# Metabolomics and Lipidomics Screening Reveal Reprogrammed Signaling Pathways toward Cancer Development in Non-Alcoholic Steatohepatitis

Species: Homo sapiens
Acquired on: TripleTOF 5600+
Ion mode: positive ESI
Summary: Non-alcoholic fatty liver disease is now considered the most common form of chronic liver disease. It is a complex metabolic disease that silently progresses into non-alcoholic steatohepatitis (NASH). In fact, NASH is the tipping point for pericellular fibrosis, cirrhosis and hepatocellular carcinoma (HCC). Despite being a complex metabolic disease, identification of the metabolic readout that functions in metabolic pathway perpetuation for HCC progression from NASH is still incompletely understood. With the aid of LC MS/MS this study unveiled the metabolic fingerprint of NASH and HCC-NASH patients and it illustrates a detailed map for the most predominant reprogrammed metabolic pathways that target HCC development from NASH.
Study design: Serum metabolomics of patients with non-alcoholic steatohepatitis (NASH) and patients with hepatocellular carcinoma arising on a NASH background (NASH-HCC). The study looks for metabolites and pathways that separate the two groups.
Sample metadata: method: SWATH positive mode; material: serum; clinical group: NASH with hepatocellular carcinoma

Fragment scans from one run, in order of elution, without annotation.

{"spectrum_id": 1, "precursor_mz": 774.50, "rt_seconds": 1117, "ions": {"771.474": 22, "770.511": 23, "769.516": 22, "768.639": 20, "768.531": 35, "763.224": 19, "761.222": 21, "759.451": 17, "758.548": 28, "758.225": 59, "757.540": 45, "756.542": 100, "755.466": 18, "754.547": 17, "754.455": 17, "753.502": 23, "753.449": 20, "752.517": 85, "689.530": 24, "688.526": 46, "463.271": 16, "184.073": 62}}

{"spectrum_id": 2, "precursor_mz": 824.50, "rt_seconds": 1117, "ions": {"820.537": 28, "819.612": 11, "819.525": 13, "818.484": 24, "817.471": 25, "815.505": 11, "814.534": 31, "813.287": 14, "812.526": 21, "811.524": 17, "809.597": 12, "808.581": 17, "807.572": 51, "806.575": 100, "805.446": 12, "804.555": 18, "802.497": 14, "801.595": 12, "800.571": 14, "733.551": 13, "546.335": 17, "184.074": 28}}

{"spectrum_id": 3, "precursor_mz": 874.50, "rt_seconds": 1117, "ions": {"869.513": 15, "868.575": 14, "867.544": 16, "867.482": 17, "865.637": 13, "865.545": 16, "864.625": 14, "863.616": 49, "863.500": 19, "862.615": 100, "861.513": 19, "860.485": 13, "858.528": 14, "857.500": 15, "856.543": 17, "855.571": 26, "854.533": 22, "853.531": 14, "853.374": 16, "851.797": 17, "604.460": 13, "546.327": 30}}

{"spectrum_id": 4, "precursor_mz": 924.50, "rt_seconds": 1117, "ions": {"922.217": 21, "922.022": 26, "921.527": 19, "919.603": 78, "918.598": 100, "909.537": 26, "907.816": 26, "907.239": 46, "906.510": 26, "905.534": 31, "905.361": 23, "842.254": 20, "828.281": 19, "808.299": 30, "766.306": 23, "696.371": 23, "694.395": 22, "692.368": 22, "616.451": 27, "589.120": 20, "548.306": 21, "546.324": 52}}

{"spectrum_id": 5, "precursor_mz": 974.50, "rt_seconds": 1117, "ions": {"972.550": 48, "972.140": 35, "968.451": 28, "966.647": 40, "965.824": 25, "965.575": 21, "963.397": 27, "962.628": 100, "960.150": 28, "958.172": 26, "956.392": 26, "956.150": 25, "955.777": 22, "953.585": 36, "953.342": 24, "918.173": 22, "904.190": 32, "840.234": 21, "716.404": 24, "692.377": 27, "634.409": 21, "546.331": 51}}

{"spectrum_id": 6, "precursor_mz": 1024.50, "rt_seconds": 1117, "ions": {"1021.588": 48, "1017.510": 37, "1016.756": 37, "1015.568": 35, "1015.155": 37, "1014.688": 58, "1014.526": 80, "1013.577": 53, "1012.727": 37, "1012.040": 42, "1011.856": 48, "1008.591": 37, "1007.663": 59, "1006.646": 66, "1004.622": 47, "1003.384": 37, "1002.312": 37, "1000.670": 42, "616.178": 50, "548.310": 55, "547.323": 33, "546.333": 100}}

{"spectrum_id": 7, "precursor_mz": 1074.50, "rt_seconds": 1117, "ions": {"1072.626": 59, "1072.578": 62, "1071.599": 59, "1065.590": 88, "1064.535": 41, "1064.189": 41, "1062.674": 41, "1059.555": 88, "1059.436": 53, "1058.553": 70, "1057.339": 68, "1055.596": 100, "1055.156": 41, "1053.735": 59, "1053.405": 58, "1051.923": 41, "940.191": 42, "587.333": 70, "586.338": 83, "560.320": 45, "547.338": 81, "546.340": 45}}

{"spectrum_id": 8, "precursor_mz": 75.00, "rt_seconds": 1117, "ions": {"72.080": 5, "72.044": 5, "70.063": 4, "69.046": 18, "61.034": 10, "60.079": 8, "60.055": 12, "59.050": 100, "58.028": 4, "55.054": 3, "53.039": 5, "53.003": 12}}

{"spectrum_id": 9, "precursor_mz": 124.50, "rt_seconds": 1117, "ions": {"122.095": 18, "121.029": 19, "119.085": 13, "118.087": 100, "114.091": 11, "111.092": 10, "109.009": 13, "108.079": 10, "106.065": 20, "91.054": 21, "81.064": 10, "80.049": 15, "79.053": 10, "77.038": 14, "73.065": 42, "72.081": 25, "65.038": 46, "59.073": 31, "59.049": 53, "58.064": 83, "58.027": 10, "55.052": 11}}

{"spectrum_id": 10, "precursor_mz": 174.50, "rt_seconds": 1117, "ions": {"158.153": 100, "158.093": 18, "157.093": 16, "149.021": 38, "145.060": 19, "135.098": 18, "135.042": 30, "133.067": 22, "131.081": 21, "117.059": 21, "115.052": 18, "112.894": 19, "107.075": 20, "107.049": 19, "105.069": 28, "105.032": 51, "103.049": 19, "93.063": 33, "91.052": 33, "77.038": 49, "73.064": 34, "57.069": 17}}

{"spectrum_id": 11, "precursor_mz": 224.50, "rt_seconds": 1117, "ions": {"222.109": 23, "220.182": 37, "219.176": 25, "217.104": 21, "214.086": 15, "207.165": 21, "206.160": 22, "205.158": 86, "203.135": 15, "189.160": 16, "182.092": 14, "177.053": 15, "173.080": 17, "165.055": 20, "161.095": 23, "159.064": 42, "149.021": 100, "145.102": 21, "133.099": 19, "129.071": 14, "73.064": 16, "57.069": 14}}

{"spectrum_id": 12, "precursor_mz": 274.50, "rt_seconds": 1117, "ions": {"270.315": 12, "263.235": 3, "256.298": 9, "253.222": 3, "251.210": 3, "241.197": 3, "235.171": 3, "221.121": 3, "205.086": 6, "201.047": 3, "161.136": 3, "159.116": 3, "151.107": 3, "150.027": 12, "149.023": 100, "133.100": 3, "121.100": 4, "121.029": 4, "109.100": 3, "95.085": 3, "81.070": 3, "57.069": 5}}

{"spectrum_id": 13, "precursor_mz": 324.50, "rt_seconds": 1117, "ions": {"317.210": 12, "317.117": 7, "314.342": 8, "313.238": 10, "311.270": 9, "304.302": 34, "303.235": 23, "301.145": 7, "297.243": 11, "295.230": 7, "279.235": 20, "277.216": 9, "199.164": 6, "164.080": 10, "163.076": 100, "147.081": 20, "133.099": 7, "131.085": 10, "112.895": 10, "105.034": 23, "91.053": 10, "81.070": 7}}

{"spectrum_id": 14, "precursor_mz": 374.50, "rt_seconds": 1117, "ions": {"367.220": 4, "365.134": 18, "361.219": 4, "354.332": 4, "351.194": 5, "343.153": 9, "341.267": 18, "335.287": 5, "329.255": 4, "299.158": 6, "271.151": 5, "257.071": 12, "239.235": 5, "227.127": 4, "199.070": 4, "193.099": 4, "165.080": 5, "164.077": 14, "163.074": 100, "149.022": 12, "105.032": 16, "85.027": 29}}

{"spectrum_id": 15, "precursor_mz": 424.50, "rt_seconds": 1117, "ions": {"421.318": 2, "421.233": 6, "411.310": 4, "410.298": 9, "409.285": 4, "409.185": 3, "408.286": 7, "407.290": 5, "405.275": 3, "403.323": 4, "402.346": 13, "401.345": 56, "400.341": 100, "399.256": 3, "383.281": 2, "342.274": 5, "341.269": 12, "315.178": 5, "279.231": 3, "239.235": 5, "185.116": 4, "85.027": 20}}

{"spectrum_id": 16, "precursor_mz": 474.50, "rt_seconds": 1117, "ions": {"472.342": 32, "471.337": 60, "469.220": 28, "468.294": 30, "467.271": 45, "466.266": 37, "465.267": 100, "464.315": 69, "463.333": 36, "455.230": 34, "451.356": 28, "450.358": 66, "446.117": 44, "445.119": 77, "430.089": 31, "429.088": 35, "417.304": 32, "341.016": 81, "279.229": 27, "221.085": 34, "184.072": 77, "147.066": 37}}

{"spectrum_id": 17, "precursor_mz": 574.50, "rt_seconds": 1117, "ions": {"572.361": 19, "571.344": 32, "570.351": 20, "569.309": 20, "567.287": 16, "567.143": 23, "565.349": 18, "564.435": 20, "563.334": 19, "562.323": 21, "561.316": 34, "560.385": 17, "560.312": 41, "559.472": 20, "559.378": 34, "556.438": 16, "555.319": 35, "554.323": 33, "553.317": 100, "550.625": 37, "550.385": 20, "512.408": 18}}

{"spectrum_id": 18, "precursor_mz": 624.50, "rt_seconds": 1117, "ions": {"622.429": 19, "621.429": 47, "620.431": 100, "619.384": 17, "617.446": 7, "617.179": 15, "616.177": 41, "615.431": 14, "614.191": 8, "613.182": 8, "612.188": 17, "611.184": 22, "610.180": 42, "609.359": 7, "605.359": 8, "603.410": 9, "556.441": 8, "546.328": 12, "356.069": 7, "355.067": 23, "281.049": 7, "221.084": 7}}

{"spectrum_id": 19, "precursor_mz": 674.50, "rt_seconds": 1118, "ions": {"667.372": 24, "665.452": 97, "664.466": 100, "663.405": 40, "661.415": 37, "660.381": 24, "659.389": 42, "658.380": 60, "656.317": 39, "655.312": 80, "654.131": 23, "653.391": 36, "651.429": 23, "647.438": 25, "621.403": 27, "617.192": 44, "616.177": 57, "600.470": 49, "599.252": 40, "546.335": 30, "429.085": 31, "341.015": 34}}

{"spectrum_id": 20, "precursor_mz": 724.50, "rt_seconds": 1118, "ions": {"719.538": 7, "719.403": 7, "718.544": 8, "716.730": 8, "709.478": 12, "709.267": 8, "708.484": 18, "707.500": 6, "706.545": 9, "705.583": 17, "704.575": 51, "703.576": 100, "701.442": 7, "701.370": 10, "682.471": 8, "645.494": 7, "644.483": 12, "621.384": 7, "546.336": 6, "381.108": 16, "185.078": 6, "184.072": 81}}

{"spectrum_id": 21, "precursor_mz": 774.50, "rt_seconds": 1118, "ions": {"771.495": 24, "771.414": 22, "770.524": 34, "770.400": 20, "769.557": 20, "769.383": 28, "768.504": 31, "768.315": 35, "760.561": 22, "760.228": 55, "759.227": 34, "758.231": 52, "757.565": 52, "756.554": 100, "756.488": 25, "754.499": 27, "753.475": 89, "752.510": 71, "750.475": 25, "688.531": 20, "546.335": 32, "184.075": 93}}

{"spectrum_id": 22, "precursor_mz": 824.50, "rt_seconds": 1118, "ions": {"822.505": 12, "821.516": 13, "820.568": 13, "819.479": 24, "818.524": 23, "816.529": 10, "813.301": 10, "812.540": 18, "811.509": 13, "809.607": 11, "808.538": 15, "807.576": 47, "806.561": 100, "805.432": 12, "802.474": 11, "801.506": 10, "732.547": 18, "564.496": 10, "548.327": 10, "546.327": 21, "184.073": 31, "133.087": 10}}

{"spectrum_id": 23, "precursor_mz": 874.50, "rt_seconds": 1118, "ions": {"872.601": 12, "871.950": 12, "871.458": 16, "871.308": 12, "870.499": 14, "869.593": 22, "869.427": 12, "868.560": 21, "865.578": 12, "863.608": 57, "863.500": 21, "862.609": 100, "861.469": 18, "857.599": 23, "856.493": 13, "855.449": 24, "852.780": 13, "852.466": 23, "851.453": 14, "670.486": 13, "547.339": 13, "546.330": 22}}

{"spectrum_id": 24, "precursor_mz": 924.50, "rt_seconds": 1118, "ions": {"922.605": 41, "921.965": 34, "921.372": 34, "919.591": 83, "918.598": 100, "915.594": 41, "915.454": 38, "914.533": 43, "914.457": 38, "912.503": 38, "909.563": 38, "906.531": 43, "906.266": 53, "905.526": 62, "903.485": 38, "754.313": 45, "750.311": 34, "696.374": 42, "692.391": 38, "690.354": 34, "548.311": 36, "546.333": 72}}

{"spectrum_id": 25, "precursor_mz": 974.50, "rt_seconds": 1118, "ions": {"970.182": 38, "967.322": 36, "966.148": 26, "965.504": 38, "965.290": 41, "963.351": 25, "962.637": 100, "960.986": 26, "958.163": 42, "956.106": 32, "954.552": 26, "953.538": 29, "952.453": 24, "951.536": 32, "950.691": 29, "916.161": 61, "900.205": 38, "750.301": 30, "696.414": 30, "692.380": 39, "616.172": 34, "546.337": 57}}

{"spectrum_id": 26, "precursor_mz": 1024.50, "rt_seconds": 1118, "ions": {"1021.596": 60, "1019.606": 22, "1019.313": 30, "1018.588": 32, "1015.786": 18, "1014.654": 63, "1009.472": 29, "1008.601": 33, "1008.453": 55, "1007.602": 50, "1006.655": 100, "1006.566": 33, "1005.600": 35, "1004.616": 22, "1003.621": 22, "1003.391": 40, "1002.396": 28, "989.679": 27, "616.180": 29, "548.331": 26, "546.337": 69, "530.349": 38}}

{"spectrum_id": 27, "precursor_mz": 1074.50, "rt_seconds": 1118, "ions": {"1072.608": 51, "1071.607": 95, "1069.776": 53, "1069.563": 41, "1067.600": 77, "1066.597": 95, "1066.052": 47, "1061.689": 41, "1061.255": 62, "1060.736": 47, "1060.633": 47, "1059.621": 45, "1055.730": 59, "1054.689": 50, "1053.559": 100, "1053.461": 53, "1050.695": 89, "1047.186": 71, "586.320": 66, "548.315": 62, "547.321": 55, "546.336": 94}}

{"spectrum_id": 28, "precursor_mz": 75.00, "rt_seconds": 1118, "ions": {"72.082": 8, "72.044": 3, "70.066": 3, "69.044": 21, "67.055": 2, "65.041": 5, "61.032": 6, "60.081": 9, "60.050": 8, "59.050": 100, "58.872": 4, "57.064": 4, "56.049": 3, "55.056": 4, "53.041": 4, "53.001": 28, "51.022": 4, "50.013": 7}}

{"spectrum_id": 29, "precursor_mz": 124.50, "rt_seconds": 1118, "ions": {"122.094": 20, "121.028": 12, "119.090": 10, "118.084": 100, "114.091": 5, "110.061": 5, "109.077": 7, "109.011": 5, "108.076": 9, "93.057": 7, "93.034": 6, "91.052": 11, "77.036": 8, "73.064": 13, "72.080": 15, "70.065": 6, "67.054": 5, "65.038": 15, "59.072": 19, "59.048": 22, "58.064": 57, "57.062": 7}}

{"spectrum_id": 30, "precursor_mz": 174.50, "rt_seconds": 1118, "ions": {"171.148": 13, "170.095": 19, "168.098": 12, "163.123": 14, "163.076": 17, "162.116": 14, "161.098": 12, "159.090": 12, "158.154": 100, "158.095": 25, "149.023": 35, "143.069": 14, "141.074": 15, "135.103": 16, "135.044": 39, "133.064": 12, "112.894": 15, "107.049": 21, "105.067": 17, "105.034": 30, "77.038": 22, "73.062": 13}}

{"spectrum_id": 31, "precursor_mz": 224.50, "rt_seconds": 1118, "ions": {"222.112": 15, "221.169": 22, "220.184": 43, "219.177": 26, "219.072": 15, "217.108": 16, "209.159": 15, "207.166": 21, "206.166": 18, "205.160": 100, "177.057": 17, "161.098": 27, "159.066": 27, "155.076": 18, "149.023": 85, "145.103": 15, "129.069": 19, "119.086": 15, "95.086": 19, "93.071": 19, "91.055": 22, "77.039": 18}}

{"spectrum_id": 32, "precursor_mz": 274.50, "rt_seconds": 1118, "ions": {"270.315": 9, "263.240": 2, "259.202": 3, "256.303": 9, "245.228": 3, "235.168": 3, "221.122": 3, "205.089": 7, "201.050": 4, "161.094": 3, "151.114": 3, "150.028": 9, "149.133": 2, "149.024": 100, "147.115": 3, "133.102": 3, "121.029": 3, "95.085": 3, "81.069": 4, "69.071": 3, "67.054": 2, "57.070": 5}}

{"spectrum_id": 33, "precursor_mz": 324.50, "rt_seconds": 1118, "ions": {"321.233": 8, "319.291": 7, "317.208": 10, "313.238": 7, "311.253": 8, "309.193": 7, "307.257": 11, "304.301": 37, "303.230": 20, "297.237": 7, "295.227": 7, "279.229": 13, "277.215": 12, "212.238": 7, "164.079": 19, "163.075": 100, "147.078": 25, "141.092": 8, "133.097": 8, "131.085": 9, "112.895": 8, "105.034": 22}}

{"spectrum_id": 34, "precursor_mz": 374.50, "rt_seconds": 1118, "ions": {"367.223": 5, "366.141": 6, "365.134": 20, "364.265": 7, "343.150": 6, "341.268": 20, "335.283": 6, "329.244": 6, "319.261": 5, "299.160": 14, "271.151": 7, "257.071": 16, "239.232": 6, "227.128": 4, "199.073": 11, "165.085": 4, "164.078": 15, "163.074": 100, "149.021": 11, "129.053": 4, "105.032": 9, "85.027": 23}}

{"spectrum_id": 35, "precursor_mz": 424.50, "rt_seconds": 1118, "ions": {"422.238": 3, "421.236": 8, "412.337": 3, "411.302": 5, "410.300": 10, "409.283": 3, "409.192": 2, "408.285": 4, "407.271": 2, "405.276": 4, "403.341": 3, "402.351": 12, "401.346": 53, "400.341": 100, "399.249": 3, "387.203": 3, "375.307": 2, "341.269": 8, "315.175": 3, "279.233": 3, "239.237": 3, "85.027": 17}}

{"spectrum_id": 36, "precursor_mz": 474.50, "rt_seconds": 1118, "ions": {"471.337": 89, "467.274": 44, "466.263": 44, "465.325": 51, "465.268": 99, "464.314": 77, "461.325": 44, "457.305": 56, "455.225": 32, "451.357": 40, "451.302": 48, "450.363": 100, "447.116": 36, "445.123": 65, "431.341": 33, "429.090": 55, "342.022": 35, "341.020": 96, "279.229": 37, "227.203": 41, "184.074": 97, "147.066": 34}}

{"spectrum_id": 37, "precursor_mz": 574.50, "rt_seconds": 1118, "ions": {"572.357": 34, "571.354": 55, "570.353": 45, "569.431": 19, "569.328": 25, "567.142": 41, "565.330": 42, "564.437": 23, "563.336": 27, "561.329": 37, "560.318": 56, "559.477": 33, "559.390": 39, "558.383": 27, "557.376": 20, "553.313": 100, "551.634": 25, "550.626": 45, "550.381": 25, "527.263": 30, "512.427": 19, "341.309": 26}}

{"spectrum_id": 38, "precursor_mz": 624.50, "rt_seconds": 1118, "ions": {"622.436": 16, "621.431": 50, "620.429": 100, "619.402": 13, "617.183": 19, "616.172": 42, "615.442": 7, "614.190": 10, "613.185": 12, "612.180": 26, "611.183": 32, "610.184": 55, "607.398": 7, "603.415": 14, "600.473": 11, "556.439": 14, "546.330": 9, "356.071": 10, "355.068": 33, "341.303": 8, "281.051": 8, "221.085": 8}}

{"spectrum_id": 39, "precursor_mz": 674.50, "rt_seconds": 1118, "ions": {"670.448": 23, "666.417": 16, "665.464": 41, "664.468": 100, "663.414": 21, "662.424": 17, "661.332": 20, "660.390": 16, "659.385": 33, "658.381": 36, "657.364": 17, "656.312": 16, "655.315": 69, "653.331": 15, "652.425": 21, "651.269": 18, "647.435": 23, "617.174": 17, "616.190": 54, "600.474": 31, "429.092": 20, "341.021": 23}}

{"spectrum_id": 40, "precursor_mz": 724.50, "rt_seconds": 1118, "ions": {"722.420": 5, "717.546": 6, "714.429": 5, "712.457": 5, "711.331": 6, "710.425": 5, "709.475": 14, "708.485": 28, "705.595": 11, "704.580": 58, "703.576": 100, "703.375": 6, "701.384": 10, "700.495": 5, "683.452": 6, "682.468": 5, "644.498": 10, "621.400": 6, "381.106": 15, "365.138": 8, "184.074": 75, "133.087": 5}}

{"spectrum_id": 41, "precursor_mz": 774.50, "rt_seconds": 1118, "ions": {"770.525": 49, "768.431": 32, "767.544": 57, "765.531": 36, "761.223": 39, "760.223": 37, "759.225": 40, "758.211": 56, "757.568": 43, "756.533": 100, "755.496": 29, "755.339": 33, "754.509": 38, "753.516": 74, "752.501": 96, "688.519": 42, "548.325": 32, "546.328": 39, "437.205": 66, "425.159": 28, "421.235": 34, "184.073": 87}}

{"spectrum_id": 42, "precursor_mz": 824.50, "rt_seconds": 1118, "ions": {"822.538": 18, "821.531": 20, "820.538": 17, "819.472": 25, "818.466": 16, "817.514": 16, "817.469": 18, "816.586": 17, "816.365": 15, "815.684": 14, "813.288": 15, "811.512": 27, "808.593": 20, "807.576": 60, "806.572": 100, "806.462": 17, "803.517": 15, "733.538": 15, "732.559": 20, "546.333": 21, "437.209": 14, "184.073": 33}}

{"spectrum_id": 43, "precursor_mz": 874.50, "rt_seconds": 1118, "ions": {"872.386": 24, "871.626": 16, "868.526": 12, "866.515": 27, "865.492": 17, "864.688": 16, "864.617": 15, "863.599": 41, "862.612": 100, "861.620": 22, "861.513": 38, "858.570": 13, "855.436": 16, "853.543": 13, "702.440": 13, "678.404": 13, "676.405": 14, "603.530": 23, "578.513": 13, "577.520": 31, "546.323": 20, "527.237": 14}}

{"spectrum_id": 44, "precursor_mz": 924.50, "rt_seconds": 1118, "ions": {"922.020": 28, "920.669": 17, "919.603": 67, "918.598": 100, "917.407": 21, "914.912": 17, "914.586": 17, "914.035": 21, "913.240": 22, "909.559": 30, "907.262": 19, "906.292": 23, "904.532": 27, "903.477": 20, "902.601": 19, "901.602": 17, "886.254": 17, "752.345": 23, "741.534": 23, "658.419": 18, "627.512": 28, "546.331": 26}}

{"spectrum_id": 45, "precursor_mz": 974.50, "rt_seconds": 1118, "ions": {"971.477": 39, "969.670": 39, "968.109": 44, "966.967": 44, "966.527": 39, "964.634": 44, "964.439": 36, "964.292": 39, "963.639": 61, "963.545": 44, "962.629": 100, "962.502": 58, "962.179": 66, "960.164": 46, "958.163": 68, "954.020": 38, "951.576": 63, "936.169": 67, "676.408": 49, "617.170": 37, "616.176": 66, "546.333": 94}}

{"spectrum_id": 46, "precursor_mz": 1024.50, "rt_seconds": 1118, "ions": {"1022.574": 100, "1019.652": 39, "1017.002": 50, "1016.538": 36, "1015.496": 55, "1015.093": 42, "1013.600": 42, "1011.584": 61, "1010.109": 33, "1009.598": 39, "1008.641": 42, "1007.653": 72, "1006.704": 39, "1004.662": 44, "1004.432": 50, "1003.321": 42, "1002.666": 36, "1002.078": 55, "1000.646": 42, "960.168": 54, "586.344": 55, "546.333": 72}}

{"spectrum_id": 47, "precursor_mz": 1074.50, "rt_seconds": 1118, "ions": {"1069.689": 35, "1068.659": 87, "1067.556": 80, "1066.490": 62, "1061.906": 35, "1061.572": 45, "1060.933": 42, "1060.607": 62, "1059.685": 35, "1059.620": 42, "1059.058": 35, "1056.667": 55, "1055.748": 79, "1055.505": 34, "1052.881": 55, "1052.675": 45, "1051.005": 62, "992.098": 47, "741.542": 35, "548.318": 50, "547.332": 35, "546.329": 100}}

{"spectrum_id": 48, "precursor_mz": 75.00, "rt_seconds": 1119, "ions": {"73.064": 3, "72.078": 9, "72.046": 6, "70.064": 11, "69.043": 16, "63.999": 2, "61.026": 10, "60.079": 7, "60.053": 2, "59.049": 100, "58.870": 8, "58.060": 7, "57.034": 3, "56.049": 4, "53.038": 8, "53.002": 14}}

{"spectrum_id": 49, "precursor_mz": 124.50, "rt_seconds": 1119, "ions": {"122.094": 14, "121.028": 19, "119.083": 7, "118.085": 100, "116.052": 9, "114.091": 8, "109.068": 8, "109.010": 9, "108.078": 9, "106.060": 7, "93.060": 8, "91.054": 14, "81.072": 7, "79.054": 9, "77.038": 8, "73.064": 23, "72.080": 18, "65.038": 19, "60.051": 8, "59.071": 21, "59.048": 43, "58.065": 39}}

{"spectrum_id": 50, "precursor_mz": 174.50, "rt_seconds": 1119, "ions": {"170.097": 14, "163.040": 28, "162.112": 24, "161.093": 29, "159.159": 16, "158.154": 100, "158.101": 20, "157.085": 13, "150.129": 14, "149.026": 60, "135.100": 19, "135.045": 41, "133.068": 16, "121.029": 18, "115.055": 13, "105.071": 19, "105.034": 55, "102.092": 26, "93.071": 13, "91.055": 18, "77.039": 35, "73.066": 18}}

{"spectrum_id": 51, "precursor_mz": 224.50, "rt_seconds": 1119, "ions": {"220.182": 50, "219.176": 26, "217.107": 20, "209.143": 15, "207.168": 20, "206.165": 29, "205.160": 100, "203.111": 17, "189.128": 17, "177.125": 25, "177.056": 15, "165.055": 24, "161.096": 35, "159.064": 20, "149.024": 81, "145.102": 18, "129.069": 18, "121.065": 18, "93.071": 19, "91.054": 15, "77.038": 15, "73.063": 18}}

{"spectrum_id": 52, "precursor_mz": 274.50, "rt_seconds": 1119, "ions": {"270.316": 5, "270.277": 3, "269.207": 2, "257.303": 3, "256.299": 11, "255.231": 2, "253.213": 2, "235.173": 3, "223.162": 2, "205.085": 8, "201.048": 6, "161.096": 4, "150.026": 15, "149.096": 2, "149.023": 100, "133.098": 4, "131.086": 2, "121.100": 3, "121.028": 4, "119.084": 2, "81.068": 3, "57.069": 3}}

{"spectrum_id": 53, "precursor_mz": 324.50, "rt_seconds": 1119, "ions": {"321.239": 6, "317.204": 9, "313.235": 8, "312.327": 8, "305.300": 7, "304.297": 25, "303.229": 22, "302.251": 7, "297.240": 6, "295.222": 7, "279.232": 9, "277.216": 6, "259.226": 5, "164.078": 11, "163.073": 100, "161.130": 6, "147.078": 22, "133.096": 6, "131.085": 5, "112.893": 7, "105.032": 24, "91.053": 7}}

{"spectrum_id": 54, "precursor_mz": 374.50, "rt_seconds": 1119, "ions": {"367.231": 4, "365.136": 17, "354.335": 4, "351.242": 4, "347.258": 6, "343.152": 8, "341.267": 15, "329.248": 4, "321.242": 4, "300.164": 4, "299.160": 22, "271.153": 6, "258.074": 4, "257.071": 15, "199.072": 17, "165.081": 4, "164.077": 15, "163.073": 100, "149.021": 9, "105.032": 15, "85.027": 22, "57.069": 5}}

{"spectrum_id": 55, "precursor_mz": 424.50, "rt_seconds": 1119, "ions": {"421.235": 11, "413.259": 4, "411.312": 4, "410.300": 9, "409.293": 4, "409.189": 2, "408.293": 3, "405.280": 3, "403.339": 2, "402.349": 13, "401.347": 49, "400.344": 100, "400.255": 4, "399.253": 6, "387.206": 2, "383.281": 3, "342.273": 3, "341.269": 11, "315.183": 3, "239.239": 2, "133.092": 3, "85.028": 21}}

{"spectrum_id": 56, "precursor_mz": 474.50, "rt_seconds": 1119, "ions": {"471.340": 47, "466.342": 29, "465.261": 100, "464.314": 48, "463.349": 30, "461.328": 34, "457.305": 30, "451.366": 28, "450.361": 47, "446.118": 32, "445.124": 70, "443.311": 29, "437.348": 29, "430.099": 29, "429.085": 61, "359.213": 29, "342.016": 27, "341.017": 99, "227.198": 39, "184.073": 76, "147.067": 33, "104.106": 26}}

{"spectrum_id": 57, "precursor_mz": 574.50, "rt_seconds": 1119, "ions": {"572.358": 24, "571.349": 35, "570.348": 29, "569.321": 35, "567.137": 38, "565.341": 27, "563.336": 42, "562.322": 34, "561.488": 28, "561.309": 47, "560.307": 42, "559.477": 22, "559.373": 52, "556.423": 26, "556.359": 25, "555.313": 30, "554.312": 35, "553.312": 100, "550.633": 42, "550.372": 26, "527.256": 30, "512.412": 22}}

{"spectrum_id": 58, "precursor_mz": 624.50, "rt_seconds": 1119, "ions": {"622.437": 10, "621.433": 60, "620.428": 100, "619.382": 26, "617.181": 20, "616.434": 11, "616.180": 54, "614.444": 9, "613.185": 16, "612.181": 36, "611.188": 41, "610.182": 59, "605.359": 9, "603.397": 12, "601.408": 10, "601.319": 10, "546.333": 10, "356.068": 13, "355.067": 35, "341.307": 9, "281.053": 9, "221.082": 11}}

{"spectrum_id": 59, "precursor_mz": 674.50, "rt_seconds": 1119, "ions": {"671.465": 21, "667.376": 19, "665.468": 28, "664.463": 100, "663.416": 33, "661.428": 22, "659.391": 32, "658.384": 56, "657.507": 17, "657.351": 36, "656.325": 30, "655.323": 71, "654.443": 18, "653.364": 20, "651.526": 19, "617.181": 29, "616.178": 61, "600.475": 36, "577.361": 25, "546.336": 21, "429.091": 36, "341.011": 18}}

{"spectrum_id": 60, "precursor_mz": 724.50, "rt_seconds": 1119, "ions": {"721.532": 6, "721.305": 5, "713.377": 8, "711.444": 5, "710.465": 7, "709.497": 9, "709.435": 7, "708.490": 17, "705.583": 12, "704.580": 43, "704.271": 5, "703.577": 100, "703.344": 5, "701.394": 6, "701.167": 6, "682.452": 6, "644.490": 9, "621.406": 5, "546.335": 5, "381.110": 6, "185.078": 5, "184.073": 66}}
